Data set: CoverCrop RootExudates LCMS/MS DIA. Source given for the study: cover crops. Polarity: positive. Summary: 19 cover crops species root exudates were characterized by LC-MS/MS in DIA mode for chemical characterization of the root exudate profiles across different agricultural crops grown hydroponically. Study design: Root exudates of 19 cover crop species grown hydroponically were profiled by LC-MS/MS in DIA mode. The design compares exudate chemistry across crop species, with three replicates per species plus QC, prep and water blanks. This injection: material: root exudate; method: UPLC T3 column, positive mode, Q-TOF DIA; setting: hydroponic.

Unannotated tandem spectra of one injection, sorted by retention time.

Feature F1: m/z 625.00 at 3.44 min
220.1336|100% 192.1406|79% 349.1835|76% 243.0880|54% 394.2308|48% 377.1461|47% 91.0544|44% 105.0701|41% 136.0760|39% 120.0814|31% 121.0904|30% 115.0543|29% 174.1481|28% 238.1440|28% 202.1227|27% 137.0843|26% 148.0758|26% 133.1006|25% 119.0855|25% 162.0917|23% 206.1544|23% 142.0774|22% 191.0815|21% 158.0967|20% 160.1118|19% 461.1634|19% 121.0651|19% 146.0957|19%

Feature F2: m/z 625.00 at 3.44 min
220.1335|100% 192.1403|84% 394.2312|50% 121.0899|44% 105.0701|42% 91.0543|41% 243.0883|40% 136.0759|39% 377.1455|37% 238.1443|31% 120.0813|30% 115.0546|29% 349.1832|28% 148.0759|27% 202.1222|26% 206.1542|25% 119.0859|24% 191.0811|24% 162.0919|23% 347.1212|22% 146.0970|22% 133.0999|22% 137.0844|22% 158.0965|22% 174.1491|22% 121.0642|21% 142.0781|21% 150.0917|21%

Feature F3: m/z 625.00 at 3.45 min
220.1338|100% 192.1400|92% 121.0898|50% 394.2314|49% 136.0758|43% 91.0545|42% 105.0700|37% 191.0818|32% 347.1219|30% 120.0808|29% 148.0758|27% 115.0545|27% 238.1440|25% 206.1545|25% 137.0839|24% 162.0917|23% 174.1484|23% 121.0645|23% 158.0966|23% 119.0857|22% 150.0924|22% 146.0971|21% 461.1636|20% 222.1486|20% 142.0785|20% 243.0882|19% 202.1219|19% 377.1458|19%

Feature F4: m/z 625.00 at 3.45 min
192.1394|100% 220.1335|98% 121.0889|45% 136.0757|39% 394.2308|37% 91.0543|30% 191.0821|28% 105.0700|27% 137.0837|26% 347.1216|24% 148.0759|23% 120.0815|23% 162.0912|22% 206.1540|20% 461.1632|20% 115.0543|19% 222.1483|18% 238.1445|18% 119.0856|17% 121.0641|16% 142.0781|16% 174.1484|16% 158.0971|15% 221.1358|15% 150.0917|14% 108.0812|14% 146.0969|14% 172.1121|13%

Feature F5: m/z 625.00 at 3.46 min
192.1392|100% 220.1332|97% 121.0890|44% 136.0759|38% 394.2306|32% 91.0544|27% 105.0701|26% 461.1632|25% 137.0836|25% 162.0915|22% 148.0763|21% 206.1539|21% 120.0812|19% 191.0819|18% 142.0779|17% 115.0542|17% 119.0855|17% 347.1218|16% 221.1355|15% 238.1439|15% 222.1481|15% 175.1116|14% 108.0811|13% 392.2144|13% 158.0972|13% 141.0699|12% 174.1485|12% 121.0644|12%

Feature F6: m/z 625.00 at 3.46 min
192.1392|100% 220.1338|96% 121.0891|55% 394.2312|40% 136.0760|39% 461.1636|35% 105.0700|33% 206.1545|31% 91.0545|29% 137.0839|27% 142.0781|24% 120.0815|23% 162.0918|23% 119.0857|23% 115.0545|22% 148.0761|20% 175.1118|18% 141.0701|17% 392.2142|17% 222.1488|16% 159.1035|15% 221.1356|14% 158.0966|14% 238.1441|14% 193.1408|14% 147.0804|13% 216.0899|13% 300.1107|13%

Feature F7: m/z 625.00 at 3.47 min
192.1393|100% 220.1336|93% 121.0891|81% 394.2309|68% 206.1541|51% 105.0699|49% 461.1631|45% 91.0543|40% 136.0758|39% 142.0775|34% 115.0544|34% 120.0815|34% 119.0854|29% 141.0699|26% 137.0836|25% 175.1114|24% 148.0762|23% 222.1487|23% 159.1039|22% 162.0917|22% 392.2155|22% 147.0806|20% 174.1482|19% 158.0963|19% 77.0389|17% 160.1109|17% 131.0832|17% 166.0864|16%

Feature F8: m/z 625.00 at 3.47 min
121.0889|100% 394.2309|84% 192.1402|68% 220.1335|65% 206.1538|60% 105.0699|47% 91.0545|43% 120.0813|40% 115.0541|33% 461.1626|33% 136.0760|32% 142.0781|32% 119.0852|31% 222.1492|30% 159.1054|24% 174.1483|24% 141.0694|23% 506.3320|22% 148.0763|22% 158.0972|22% 175.1119|22% 147.0799|21% 162.0916|21% 160.1111|21% 539.2674|18% 77.0395|18% 146.0964|17% 392.2140|17%

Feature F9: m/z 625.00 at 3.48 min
121.0891|100% 394.2313|74% 206.1540|36% 120.0813|35% 91.0544|32% 222.1488|31% 105.0699|30% 220.1335|28% 192.1403|26% 115.0543|22% 119.0851|20% 506.3302|20% 174.1478|20% 136.0757|18% 159.1037|17% 147.0800|17% 166.0863|16% 142.0776|16% 375.1290|16% 479.2845|16% 160.1114|16% 539.2667|15% 395.2343|15% 158.0968|15% 461.1641|15% 306.2059|14% 175.1116|14% 224.1282|14%

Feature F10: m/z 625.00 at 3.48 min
121.0890|100% 394.2312|67% 222.1489|30% 120.0812|30% 91.0547|25% 206.1537|22% 105.0701|19% 479.2836|19% 375.1296|18% 506.3307|18% 174.1481|17% 166.0863|16% 119.0858|14% 115.0545|14% 122.0944|14% 220.1337|14% 147.0806|14% 539.2682|13% 96.0451|13% 306.2069|13% 395.2342|12% 136.0763|12% 224.1283|12% 471.3544|12% 114.0917|11% 160.1116|11% 148.0764|11% 128.0636|10%

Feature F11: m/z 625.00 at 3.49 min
121.0887|100% 394.2307|68% 222.1489|34% 120.0811|33% 479.2837|24% 91.0546|21% 506.3317|17% 166.0864|16% 375.1297|16% 306.2061|15% 105.0700|15% 96.0447|15% 206.1541|15% 224.1290|14% 122.0939|14% 539.2658|14% 174.1486|13% 395.2330|13% 147.0804|13% 115.0543|12% 114.0912|12% 471.3546|11% 119.0850|11% 475.1781|10% 148.0761|10% 206.1177|10% 150.0927|10% 136.0760|10%

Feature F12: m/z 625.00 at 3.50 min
394.2312|100% 121.0888|67% 120.0813|28% 166.0863|23% 306.2061|20% 479.2834|20% 395.2341|20% 222.1488|19% 224.1285|18% 96.0447|17% 91.0545|17% 506.3309|15% 471.3538|15% 206.1545|13% 114.0913|13% 539.2682|12% 174.1478|12% 475.1787|12% 147.0797|12% 105.0701|11% 148.0753|11% 206.1170|11% 119.0852|10% 115.0540|10% 122.0945|9% 266.1825|9% 150.0917|9% 136.0760|9%

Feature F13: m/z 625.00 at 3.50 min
394.2308|100% 121.0888|49% 120.0810|25% 166.0865|23% 395.2340|20% 306.2064|19% 224.1286|18% 471.3537|17% 91.0545|15% 96.0446|14% 206.1540|13% 114.0916|13% 479.2835|13% 506.3311|13% 147.0808|12% 148.0765|12% 206.1171|11% 222.1489|11% 539.2664|11% 105.0701|11% 174.1479|11% 266.1829|10% 119.0857|10% 115.0543|9% 208.1339|8% 112.1121|8% 220.1330|7% 136.0760|7%

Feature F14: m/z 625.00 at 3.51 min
394.2310|100% 121.0889|43% 120.0810|25% 166.0863|22% 395.2333|20% 206.1535|18% 91.0544|18% 471.3539|18% 306.2063|18% 224.1282|18% 147.0803|16% 506.3309|15% 206.1173|14% 479.2836|12% 114.0916|12% 105.0698|12% 96.0446|12% 539.2676|11% 208.1335|11% 174.1473|11% 119.0854|11% 148.0762|11% 222.1487|10% 115.0539|10% 220.1333|9% 266.1829|9% 160.1111|8% 112.1121|8%

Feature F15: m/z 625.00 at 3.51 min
394.2312|100% 121.0889|45% 120.0812|26% 91.0542|21% 206.1541|21% 166.0862|20% 147.0808|20% 395.2339|20% 506.3306|19% 471.3539|18% 306.2060|16% 105.0698|15% 224.1282|15% 206.1168|15% 119.0855|14% 114.0916|14% 539.2676|14% 208.1333|14% 479.2830|14% 220.1333|13% 112.1125|12% 222.1486|12% 174.1486|11% 148.0766|11% 159.1053|11% 158.0972|11% 115.0542|11% 160.1113|10%

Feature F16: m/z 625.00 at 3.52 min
394.2308|100% 121.0890|43% 120.0810|30% 91.0546|25% 506.3315|24% 147.0803|20% 105.0701|19% 395.2337|19% 471.3539|18% 206.1537|18% 539.2667|17% 220.1332|17% 208.1335|16% 119.0850|16% 479.2836|15% 174.1478|15% 166.0860|15% 115.0544|15% 306.2064|15% 112.1124|14% 206.1171|14% 114.0913|14% 224.1293|13% 158.0963|12% 159.1037|12% 222.1493|12% 238.1440|12% 160.1115|11%

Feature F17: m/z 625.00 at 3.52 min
394.2308|100% 121.0889|30% 120.0811|28% 91.0542|27% 506.3307|25% 395.2339|19% 105.0701|19% 539.2675|18% 208.1336|18% 220.1334|18% 471.3540|17% 147.0797|16% 115.0544|16% 174.1475|16% 112.1123|14% 119.0854|14% 114.0915|13% 160.1115|13% 166.0862|12% 238.1436|12% 417.1729|12% 306.2068|12% 206.1185|12% 158.0967|12% 136.0764|12% 152.0697|11% 407.2627|11% 206.1542|11%

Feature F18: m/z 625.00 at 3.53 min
394.2309|100% 506.3304|27% 120.0810|26% 91.0542|26% 121.0892|22% 395.2338|20% 208.1333|19% 105.0701|19% 539.2675|19% 417.1737|19% 220.1339|19% 174.1481|17% 112.1126|16% 115.0541|16% 114.0916|15% 471.3538|15% 238.1442|14% 119.0850|13% 136.0766|13% 147.0805|13% 160.1119|13% 133.1003|13% 306.2068|12% 303.1424|11% 158.0968|11% 421.1703|11% 128.0626|11% 152.0701|11%

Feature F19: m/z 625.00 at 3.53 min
394.2311|100% 506.3310|29% 417.1729|27% 208.1335|26% 91.0545|24% 220.1333|24% 120.0813|24% 105.0703|20% 539.2673|19% 395.2347|19% 112.1121|18% 471.3540|17% 238.1439|16% 115.0543|16% 114.0920|15% 121.0894|15% 306.2062|15% 202.1229|14% 174.1483|14% 152.0698|13% 133.1005|13% 119.0852|13% 421.1682|12% 147.0802|12% 160.1117|12% 303.1408|12% 128.0629|11% 161.0958|11%

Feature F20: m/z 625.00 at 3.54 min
394.2314|100% 208.1339|35% 506.3310|30% 220.1335|27% 417.1735|27% 91.0545|23% 471.3541|21% 238.1440|20% 395.2346|20% 105.0701|20% 120.0811|20% 112.1122|19% 539.2669|17% 152.0698|16% 202.1229|16% 115.0543|16% 133.1004|15% 421.1683|15% 114.0914|14% 287.1113|14% 174.1306|14% 303.1416|14% 136.0762|13% 158.0976|12% 144.1013|12% 407.1884|12% 119.0852|12% 174.1499|12%

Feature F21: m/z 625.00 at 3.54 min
394.2312|100% 208.1335|32% 506.3312|31% 220.1335|27% 471.3546|26% 91.0543|21% 238.1439|21% 112.1123|20% 395.2342|19% 105.0701|19% 120.0815|18% 152.0702|18% 417.1732|18% 202.1227|17% 539.2670|17% 133.1006|16% 421.1679|15% 114.0919|15% 115.0547|14% 287.1105|13% 407.1890|13% 289.1617|13% 433.2046|13% 303.1407|12% 161.0959|12% 158.0967|11% 162.0411|11% 128.0630|11%

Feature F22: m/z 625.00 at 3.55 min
394.2307|100% 471.3539|26% 506.3305|26% 208.1336|20% 395.2340|19% 220.1335|18% 91.0543|17% 112.1124|15% 120.0807|14% 238.1441|14% 105.0699|14% 114.0914|13% 539.2676|12% 421.1683|12% 407.1878|12% 202.1226|12% 152.0701|11% 115.0543|11% 433.2032|10% 287.1110|10% 289.1624|10% 133.1004|9% 162.0417|9% 303.1416|9% 144.1011|9% 174.1493|9% 136.0763|9% 158.0965|9%

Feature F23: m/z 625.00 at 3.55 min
394.2307|100% 506.3308|21% 395.2336|20% 471.3535|18% 114.0915|12% 91.0545|11% 120.0812|10% 407.1884|10% 208.1333|9% 220.1333|9% 105.0699|9% 421.1675|8% 539.2679|8% 112.1121|8% 115.0537|8% 144.1008|7% 238.1434|7% 174.1489|7% 287.1095|7% 147.0799|6% 172.1125|6% 98.0965|6% 119.0860|6% 289.1622|6% 433.2036|6% 158.0956|6% 152.0693|6% 77.0391|6%

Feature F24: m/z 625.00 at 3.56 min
394.2308|100% 395.2342|19% 506.3305|17% 471.3536|15% 114.0914|12% 407.1894|9% 91.0544|9% 120.0813|7% 421.1682|7% 144.1014|7% 105.0702|7% 539.2668|7% 174.1478|7% 115.0544|6% 112.1126|5% 220.1329|5% 172.1131|5% 158.0964|5% 77.0386|5% 98.0963|5% 128.0637|4% 119.0854|4% 136.0768|4% 287.1105|4% 208.1340|4% 393.2070|4% 507.3335|4% 116.1070|4%

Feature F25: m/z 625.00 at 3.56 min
394.2306|100% 506.3308|19% 395.2336|19% 471.3531|16% 407.1884|11% 114.0915|11% 91.0543|9% 393.2081|8% 174.1477|8% 421.1674|7% 120.0810|7% 539.2664|6% 144.1008|6% 105.0697|6% 115.0538|6% 112.1120|5% 405.1737|5% 266.1776|5% 98.0969|5% 77.0385|5% 116.1069|4% 507.3338|4% 119.0853|4% 172.1121|4% 134.0609|4% 158.0964|4% 128.0612|4% 472.3575|4%

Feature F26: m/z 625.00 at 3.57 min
394.2305|100% 506.3305|27% 471.3537|19% 395.2341|19% 393.2089|17% 407.1882|17% 114.0912|11% 91.0544|11% 120.0811|9% 421.1674|9% 174.1473|8% 105.0702|8% 405.1731|8% 539.2675|7% 115.0539|7% 112.1119|7% 144.1021|7% 507.3331|6% 266.1771|6% 98.0964|6% 172.1120|5% 77.0387|5% 116.1071|5% 119.0848|5% 136.0767|5% 128.0624|5% 93.0696|5% 134.0604|5%

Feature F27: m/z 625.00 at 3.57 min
394.2298|100% 393.2091|41% 506.3308|40% 407.1885|28% 471.3535|21% 395.2333|20% 91.0543|15% 120.0815|13% 405.1729|13% 421.1681|12% 114.0919|11% 174.1480|11% 115.0539|11% 105.0698|10% 112.1123|10% 507.3352|9% 539.2667|9% 144.1011|8% 98.0967|7% 77.0388|7% 266.1771|7% 523.3090|7% 513.1580|7% 116.1077|7% 135.0809|7% 128.0621|7% 172.1118|6% 93.0699|6%

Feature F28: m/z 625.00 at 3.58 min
394.2290|100% 393.2090|78% 506.3304|52% 407.1882|38% 471.3531|20% 405.1724|18% 395.2319|18% 91.0542|16% 120.0805|15% 174.1480|14% 421.1662|14% 513.1581|12% 507.3344|12% 105.0698|11% 539.2671|11% 115.0543|10% 112.1123|10% 114.0915|10% 523.3101|9% 77.0386|8% 98.0969|8% 116.1076|7% 135.0805|7% 119.0853|7% 172.1128|7% 387.1622|7% 487.2130|7% 192.1586|7%

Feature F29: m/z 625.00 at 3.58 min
393.2089|100% 394.2279|88% 506.3310|51% 407.1884|33% 405.1728|18% 395.2309|17% 471.3537|15% 120.0809|15% 91.0544|14% 507.3336|12% 174.1482|12% 421.1667|12% 513.1578|11% 105.0704|10% 115.0546|10% 114.0915|9% 539.2674|9% 98.0971|7% 523.3082|7% 112.1119|7% 128.0635|7% 295.1167|7% 77.0388|7% 279.0943|7% 135.0811|6% 317.0859|6% 119.0851|6% 172.1124|6%

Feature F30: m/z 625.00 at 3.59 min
393.2092|100% 394.2278|82% 506.3312|45% 407.1880|24% 471.3543|16% 395.2317|15% 405.1736|12% 507.3331|11% 120.0810|10% 91.0543|9% 174.1475|8% 421.1671|8% 105.0700|8% 114.0918|6% 115.0542|6% 409.1848|6% 523.3084|5% 513.1574|5% 128.0641|5% 539.2668|5% 77.0390|5% 119.0849|5% 98.0965|5% 352.2201|4% 121.0883|4% 452.2367|4% 180.0800|4% 116.1074|4%

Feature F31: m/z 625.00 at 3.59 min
393.2091|100% 394.2281|86% 506.3307|49% 407.1880|16% 471.3539|15% 395.2315|15% 507.3336|12% 405.1727|10% 120.0813|9% 91.0547|8% 174.1486|7% 114.0918|6% 105.0701|6% 421.1658|6% 409.1845|6% 180.0814|5% 115.0541|5% 128.0637|4% 228.1588|4% 479.2836|4% 472.3583|4% 119.0855|4% 407.2620|4% 487.2153|4% 77.0389|4% 539.2674|4% 201.0493|3% 133.0864|3%

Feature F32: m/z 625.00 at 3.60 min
393.2094|100% 394.2279|82% 506.3312|52% 395.2315|15% 471.3539|15% 407.1883|14% 507.3340|13% 405.1733|9% 120.0812|7% 91.0543|7% 114.0917|6% 174.1484|6% 409.1842|6% 479.2824|6% 105.0699|5% 180.0824|5% 228.1601|5% 421.1666|5% 115.0542|5% 133.0882|4% 119.0856|4% 487.2134|4% 407.2612|4% 128.0633|4% 121.0909|3% 410.1976|3% 98.0975|3% 77.0390|3%

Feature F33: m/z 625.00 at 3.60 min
393.2090|100% 394.2270|68% 506.3308|46% 471.3537|13% 395.2304|12% 407.1884|12% 507.3343|12% 405.1730|11% 91.0545|6% 409.1833|6% 479.2830|6% 120.0812|5% 114.0913|5% 487.2133|5% 421.1669|5% 174.1480|5% 105.0697|5% 115.0541|4% 407.2619|4% 228.1587|4% 220.1337|4% 180.0826|4% 133.0858|4% 128.0634|3% 119.0851|3% 121.0907|3% 472.3572|3% 77.0389|3%

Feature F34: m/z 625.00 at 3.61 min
393.2092|100% 394.2258|52% 506.3308|35% 405.1730|14% 407.1880|11% 471.3541|11% 507.3341|9% 395.2291|8% 487.2141|7% 91.0547|6% 409.1836|5% 120.0809|5% 421.1668|5% 220.1330|5% 479.2830|4% 174.1478|4% 105.0698|4% 114.0919|4% 133.0871|4% 115.0540|3% 128.0629|3% 119.0850|3% 192.1027|3% 393.4102|3% 295.1161|3% 136.0760|3% 406.1776|3% 98.0966|2%

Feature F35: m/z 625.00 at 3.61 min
393.2094|100% 394.2238|39% 506.3307|29% 405.1727|18% 407.1874|10% 471.3542|9% 507.3338|8% 395.2274|7% 487.2144|7% 220.1335|6% 91.0543|6% 409.1835|6% 120.0814|5% 421.1646|5% 174.1480|4% 105.0699|4% 133.0875|4% 115.0546|3% 393.4103|3% 192.1020|3% 114.0917|3% 128.0622|3% 119.0853|3% 406.1772|3% 479.2825|3% 162.0918|3% 295.1174|3% 136.0756|3%

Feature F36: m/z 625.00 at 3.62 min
393.2094|100% 506.3309|33% 394.2222|33% 405.1731|17% 407.1880|11% 507.3339|8% 471.3538|8% 220.1337|7% 409.1837|6% 91.0545|6% 395.2253|5% 487.2146|5% 120.0816|5% 421.1661|5% 174.1479|4% 105.0700|4% 133.0876|4% 192.1023|4% 115.0546|4% 206.1537|3% 119.0855|3% 393.4102|3% 128.0641|3% 114.0917|3% 295.1172|3% 406.1772|3% 159.1064|3% 177.1127|3%

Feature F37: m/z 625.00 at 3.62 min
393.2095|100% 506.3317|40% 394.2229|35% 405.1736|13% 407.1888|11% 507.3341|10% 471.3546|8% 220.1341|7% 91.0545|6% 409.1841|6% 395.2267|6% 120.0815|5% 421.1685|5% 105.0702|4% 192.1022|4% 115.0546|4% 206.1541|4% 174.1486|4% 133.0880|4% 119.0852|4% 487.2150|4% 128.0630|3% 160.1116|3% 393.4106|3% 77.0388|3% 136.0765|3% 177.0790|3% 134.0968|3%

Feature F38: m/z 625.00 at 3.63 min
393.2098|100% 394.2250|44% 506.3316|38% 407.1887|11% 507.3346|9% 405.1737|9% 421.1682|8% 395.2285|8% 471.3543|8% 220.1339|7% 91.0543|7% 409.1838|6% 120.0816|5% 105.0704|5% 192.1024|4% 128.0627|4% 115.0544|4% 119.0861|4% 174.1487|4% 266.1831|4% 133.0882|4% 206.1540|3% 177.0804|3% 393.4107|3% 77.0391|3% 136.0762|3% 160.1119|3% 363.1631|3%

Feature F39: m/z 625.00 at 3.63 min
393.2096|100% 394.2256|49% 506.3313|24% 407.1890|12% 421.1687|10% 395.2299|8% 220.1335|6% 91.0545|6% 507.3342|6% 409.1840|6% 471.3546|5% 120.0813|4% 266.1836|4% 105.0702|4% 119.0855|4% 115.0546|4% 133.0865|4% 192.1023|4% 405.1736|4% 393.4106|3% 174.1484|3% 363.1629|3% 210.1485|3% 128.0627|3% 77.0387|3% 89.0605|2% 349.1837|2% 136.0766|2%

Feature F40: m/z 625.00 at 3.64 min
393.2092|100% 394.2236|41% 407.1888|13% 506.3307|12% 421.1679|10% 395.2272|7% 409.1837|6% 220.1335|6% 91.0546|4% 393.4099|4% 133.0865|4% 363.1624|3% 266.1834|3% 507.3336|3% 192.1016|3% 119.0857|3% 349.1825|3% 115.0544|3% 120.0816|3% 105.0702|3% 471.3542|2% 89.0599|2% 408.1917|2%

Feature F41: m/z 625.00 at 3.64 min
393.2095|100% 394.2238|34% 407.1885|14% 421.1678|8% 409.1829|8% 506.3306|8% 220.1332|7% 395.2284|5% 133.0866|5% 91.0543|4% 89.0597|3% 192.1021|3% 349.1823|3% 363.1623|3% 119.0853|3% 105.0699|2% 115.0542|2% 408.1925|2% 120.0810|2% 174.0923|2% 177.0789|2% 266.1832|2%

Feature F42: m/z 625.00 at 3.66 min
393.2094|100% 394.2165|20% 220.1339|13% 506.3305|11% 91.0543|8% 471.3539|8% 407.1887|8% 192.1022|6% 409.1839|6% 119.0858|5% 115.0545|5% 105.0696|5% 177.0799|5% 174.0920|4% 133.0877|4% 120.0815|4% 128.0625|4% 174.1481|3% 493.3002|3% 202.1229|3% 395.2174|3% 583.2942|3% 136.0762|3% 265.1053|3% 134.0973|3% 77.0389|3% 393.4103|3% 117.0687|3%

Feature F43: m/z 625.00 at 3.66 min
393.2088|100% 506.3302|30% 394.2159|21% 91.0543|20% 220.1331|18% 471.3535|16% 105.0701|14% 119.0854|14% 115.0543|11% 192.1025|10% 493.2990|9% 583.2932|9% 174.1474|9% 407.1884|8% 265.1053|8% 128.0626|8% 120.0816|8% 77.0387|8% 134.0974|7% 507.3343|7% 177.0807|7% 117.0690|7% 174.0917|7% 147.0808|6% 409.1822|6% 136.0763|6% 303.1407|6% 103.0548|6%

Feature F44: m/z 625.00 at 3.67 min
393.2088|100% 506.3307|89% 91.0543|58% 119.0855|38% 105.0699|37% 115.0543|33% 220.1338|28% 493.2991|27% 265.1052|26% 174.1472|26% 471.3539|25% 77.0388|25% 128.0627|24% 394.2177|23% 120.0817|23% 583.2946|23% 134.0971|21% 117.0690|20% 303.1413|20% 507.3327|20% 147.0804|19% 103.0545|17% 192.1027|17% 135.0811|15% 129.0688|14% 121.0656|14% 174.0914|13% 136.0762|13%

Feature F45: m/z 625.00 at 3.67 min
506.3308|100% 91.0543|61% 393.2081|40% 119.0855|37% 105.0699|35% 115.0541|32% 493.2990|32% 174.1486|25% 128.0625|25% 77.0389|24% 303.1413|24% 507.3337|23% 120.0809|22% 117.0691|22% 583.2938|21% 134.0977|21% 265.1049|20% 103.0545|20% 147.0798|18% 152.1077|16% 278.1754|15% 133.0650|15% 234.1857|15% 347.1668|15% 575.3526|14% 289.1615|14% 220.1335|14% 130.0665|13%

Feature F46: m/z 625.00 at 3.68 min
506.3303|100% 91.0544|55% 493.2996|39% 119.0856|34% 105.0697|32% 115.0548|30% 174.1484|27% 120.0817|25% 507.3335|23% 583.2924|23% 128.0627|23% 77.0387|22% 134.0972|20% 303.1405|20% 435.2216|19% 117.0689|19% 393.2068|18% 278.1742|18% 152.1071|17% 103.0546|17% 265.1052|16% 133.0647|15% 147.0799|15% 234.1849|15% 347.1666|15% 289.1616|14% 136.0762|14% 201.0482|14%

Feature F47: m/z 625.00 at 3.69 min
506.3303|100% 493.2991|47% 91.0543|42% 105.0699|28% 120.0816|26% 119.0854|25% 507.3339|24% 115.0545|23% 174.1482|23% 583.2927|19% 77.0389|17% 435.2238|17% 289.1620|17% 128.0622|17% 303.1411|16% 278.1748|16% 523.3085|14% 103.0540|14% 134.0972|14% 147.0805|13% 393.2054|13% 260.1552|13% 117.0693|13% 152.1072|12% 178.0739|12% 347.1673|12% 136.0763|12% 133.0652|12%

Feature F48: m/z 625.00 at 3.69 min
506.3308|100% 493.2993|43% 507.3341|26% 91.0545|23% 120.0812|16% 105.0700|16% 289.1619|15% 174.1485|14% 119.0853|13% 115.0543|13% 583.2913|12% 128.0629|10% 523.3086|10% 301.1259|10% 77.0389|10% 278.1753|10% 435.2231|10% 494.3018|10% 303.1418|9% 393.2041|9% 178.0746|8% 439.1578|8% 114.0917|8% 136.0764|8% 134.0973|8% 147.0802|7% 117.0694|7% 273.1306|7%

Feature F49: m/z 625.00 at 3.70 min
506.3308|100% 493.2997|30% 507.3343|26% 91.0545|13% 289.1624|13% 105.0700|10% 120.0816|10% 174.1483|9% 301.1261|8% 583.2923|7% 115.0545|7% 494.3020|7% 119.0856|6% 303.1413|6% 439.1587|6% 114.0916|6% 523.3095|6% 77.0392|6% 393.2021|5% 278.1746|5% 128.0620|5% 136.0765|5% 116.1079|5% 86.0964|5% 135.0810|5% 405.1732|5% 347.1665|4% 162.0914|4%

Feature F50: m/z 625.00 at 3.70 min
506.3309|100% 507.3340|25% 493.2991|19% 91.0545|10% 289.1613|9% 105.0703|8% 120.0815|8% 174.1482|8% 301.1261|7% 583.2924|6% 303.1407|6% 115.0546|6% 119.0854|5% 86.0967|5% 439.1573|5% 114.0916|5% 77.0391|4% 98.0972|4% 523.3090|4% 128.0627|4% 494.3018|4% 116.1074|4% 160.1118|4% 136.0762|4% 279.0946|4% 201.0478|4% 135.0813|4% 597.2742|4%

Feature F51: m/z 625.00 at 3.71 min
506.3307|100% 507.3340|25% 493.2993|16% 91.0545|10% 105.0697|9% 120.0811|9% 289.1623|8% 174.1482|8% 303.1412|8% 583.2927|7% 115.0541|7% 301.1253|6% 439.1568|5% 77.0391|5% 114.0916|5% 86.0968|5% 119.0855|5% 160.1120|5% 505.2991|5% 347.1669|4% 116.1075|4% 162.0927|4% 98.0966|4% 128.0627|4% 523.3090|4% 136.0763|4% 103.0545|4% 279.0941|4%
